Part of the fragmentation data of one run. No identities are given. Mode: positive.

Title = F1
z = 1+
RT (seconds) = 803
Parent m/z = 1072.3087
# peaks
149.0444,318
281.0514,257
285.0098,509
299.0619,558
341.0179,262
355.0694,999
356.0703,549
359.0280,654
360.0282,337
429.0886,356

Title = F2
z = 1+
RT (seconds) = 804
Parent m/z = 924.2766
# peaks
149.0448,814
167.0554,295
221.0847,732
239.0947,516
299.0627,389
355.0704,527
359.0284,292
418.9959,319
460.9519,319
534.9711,999

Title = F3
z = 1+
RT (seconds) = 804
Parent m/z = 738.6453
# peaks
87.0450,75
89.0607,999
133.0878,584
177.1146,118
283.1789,52
327.2050,55
371.2333,486
738.6547,157

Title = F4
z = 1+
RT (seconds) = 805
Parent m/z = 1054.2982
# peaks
149.0446,376
221.0844,492
225.0428,319
239.0948,408
281.0513,333
285.0098,252
299.0619,764
355.0694,999
359.0279,444
429.0882,312

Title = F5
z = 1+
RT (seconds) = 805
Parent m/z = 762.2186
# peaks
167.0556,322
239.0950,274
241.0927,258
299.0619,547
300.0624,639
301.0599,999
302.0604,657
303.0577,282
361.0260,461
362.0262,369

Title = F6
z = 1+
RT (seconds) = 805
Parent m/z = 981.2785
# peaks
149.0444,574
221.0842,586
225.0425,386
239.0944,419
281.0511,479
299.0616,999
355.0688,683
356.0699,370
359.0274,626
429.0876,428

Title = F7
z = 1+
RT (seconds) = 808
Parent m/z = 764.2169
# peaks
149.0443,528
283.0489,469
299.0615,387
300.0621,400
301.0595,999
302.0598,560
303.0574,473
361.0256,446
362.0259,360
363.0235,380

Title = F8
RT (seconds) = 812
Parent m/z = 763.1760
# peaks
149.0448,637
283.0494,503
299.0621,513
300.0628,600
301.0602,999
302.0604,666
361.0263,462
362.0270,418
418.0359,321
763.1769,563

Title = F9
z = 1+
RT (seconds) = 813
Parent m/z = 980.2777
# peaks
149.0449,544
221.0851,602
225.0437,409
239.0955,382
281.0522,520
299.0627,999
300.0635,398
355.0706,754
359.0291,715
429.0902,357

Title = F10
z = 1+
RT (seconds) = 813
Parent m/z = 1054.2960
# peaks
149.0444,567
221.0843,702
225.0428,400
239.0947,510
281.0513,414
299.0621,824
355.0695,999
356.0703,480
357.0677,447
359.0280,438

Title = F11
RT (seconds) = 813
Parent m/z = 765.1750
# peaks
149.0446,158
151.0415,152
283.0493,171
284.0496,143
301.0595,343
302.0601,312
303.0578,245
362.0265,141
363.0235,160
765.1757,999

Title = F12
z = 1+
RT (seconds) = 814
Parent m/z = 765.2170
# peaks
149.0444,510
151.0413,399
283.0489,501
284.0497,405
300.0623,359
301.0597,999
302.0601,822
303.0576,590
362.0264,386
363.0244,448

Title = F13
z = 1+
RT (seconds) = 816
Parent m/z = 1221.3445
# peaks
149.0448,282
281.0516,235
285.0112,472
299.0623,504
341.0186,242
355.0706,999
356.0707,510
359.0291,564
360.0300,221
429.0900,371

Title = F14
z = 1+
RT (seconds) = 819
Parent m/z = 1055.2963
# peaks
149.0446,790
221.0846,687
225.0432,535
239.0953,538
281.0518,460
299.0620,990
355.0701,999
356.0709,725
357.0681,592
359.0283,454

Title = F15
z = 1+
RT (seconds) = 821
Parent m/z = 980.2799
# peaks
149.0443,605
221.0842,597
239.0947,470
281.0513,501
299.0617,999
300.0625,484
355.0691,649
356.0699,404
359.0282,679
360.0280,420

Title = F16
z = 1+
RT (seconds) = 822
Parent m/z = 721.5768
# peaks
397.2815,999

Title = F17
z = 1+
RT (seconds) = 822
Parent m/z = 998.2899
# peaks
149.0443,139
268.9775,120
281.0512,186
285.0096,430
299.0616,417
341.0177,171
355.0692,999
359.0280,493
371.1006,294
429.0889,263

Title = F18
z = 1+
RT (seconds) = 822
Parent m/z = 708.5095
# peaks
89.0608,275
133.0879,190
327.2068,156
383.1472,66
439.2104,250
495.2740,952
551.3379,972
607.4012,732
663.4648,756
708.5068,999

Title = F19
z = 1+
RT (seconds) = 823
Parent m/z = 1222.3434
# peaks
149.0449,357
281.0513,285
285.0103,533
299.0623,454
300.0623,287
355.0702,999
356.0707,581
357.0680,415
359.0287,539
360.0286,311

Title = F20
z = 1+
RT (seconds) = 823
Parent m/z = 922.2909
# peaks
149.0449,265
285.0110,457
299.0624,442
301.0601,247
355.0704,999
356.0710,354
357.0686,472
359.0286,450
361.0267,221
371.1010,311

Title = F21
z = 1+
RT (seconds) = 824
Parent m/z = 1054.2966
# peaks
149.0449,621
221.0849,716
225.0434,475
239.0954,537
281.0522,487
299.0624,865
300.0632,484
355.0703,999
356.0710,663
357.0687,530

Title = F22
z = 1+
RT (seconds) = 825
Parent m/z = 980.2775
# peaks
149.0448,480
221.0846,547
225.0431,325
239.0953,432
281.0514,528
299.0621,999
355.0696,759
359.0282,716
415.0369,279
429.0886,578

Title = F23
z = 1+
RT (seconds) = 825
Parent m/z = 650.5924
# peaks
89.0605,937
133.0873,619
177.1143,144
195.1254,65
239.1518,72
283.1788,999
650.6006,79

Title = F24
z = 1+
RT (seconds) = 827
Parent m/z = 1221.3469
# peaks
149.0449,312
281.0518,268
285.0103,612
299.0623,512
355.0701,999
356.0712,448
357.0681,380
359.0287,699
371.1016,259
429.0889,365

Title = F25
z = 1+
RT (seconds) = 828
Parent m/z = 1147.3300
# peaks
149.0450,384
285.0108,463
299.0628,568
341.0179,241
355.0706,999
356.0711,257
357.0689,290
359.0291,535
361.0263,227
429.0898,360

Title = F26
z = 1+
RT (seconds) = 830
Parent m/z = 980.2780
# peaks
149.0444,580
221.0843,499
239.0946,416
281.0514,450
299.0618,999
300.0624,354
355.0695,608
356.0699,368
359.0280,634
429.0884,416

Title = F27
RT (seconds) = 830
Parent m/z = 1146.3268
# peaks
149.0444,285
281.0515,238
285.0096,452
299.0616,471
341.0174,250
355.0692,999
359.0278,628
371.1004,234
415.0352,160
429.0881,451

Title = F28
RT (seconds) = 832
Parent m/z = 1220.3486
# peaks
149.0443,210
225.0430,136
281.0510,224
285.0096,414
299.0618,463
341.0172,215
355.0694,999
359.0278,577
371.1008,249
429.0891,355

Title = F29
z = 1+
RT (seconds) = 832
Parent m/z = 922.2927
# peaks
285.0103,436
299.0620,450
300.0632,200
355.0702,999
356.0711,720
359.0289,448
360.0287,307
371.1013,256
429.0886,262
430.0901,213

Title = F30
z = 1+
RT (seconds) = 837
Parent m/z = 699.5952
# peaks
83.0865,72
85.1022,101
89.0066,58
97.1024,97
105.0018,999
111.1182,54
119.0871,271
120.0905,78
429.3108,130
699.5970,50

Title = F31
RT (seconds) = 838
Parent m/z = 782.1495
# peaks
86.9027,20
89.0595,76
132.9220,27
133.0855,69
226.9523,42
236.7287,37
239.1423,40
782.1505,999

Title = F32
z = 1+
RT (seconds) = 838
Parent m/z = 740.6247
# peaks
87.0456,184
89.0543,137
89.0613,999
101.0616,132
133.0885,781
151.1510,134
177.1158,154
239.1540,293
499.3586,129
611.4866,160

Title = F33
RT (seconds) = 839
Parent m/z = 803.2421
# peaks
90.9765,195
158.9637,375
226.9518,999
362.9265,205
430.9151,142
462.7683,41

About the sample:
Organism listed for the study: Amycolatopsis japonicum
Acquired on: Orbitrap ID-X
Preparation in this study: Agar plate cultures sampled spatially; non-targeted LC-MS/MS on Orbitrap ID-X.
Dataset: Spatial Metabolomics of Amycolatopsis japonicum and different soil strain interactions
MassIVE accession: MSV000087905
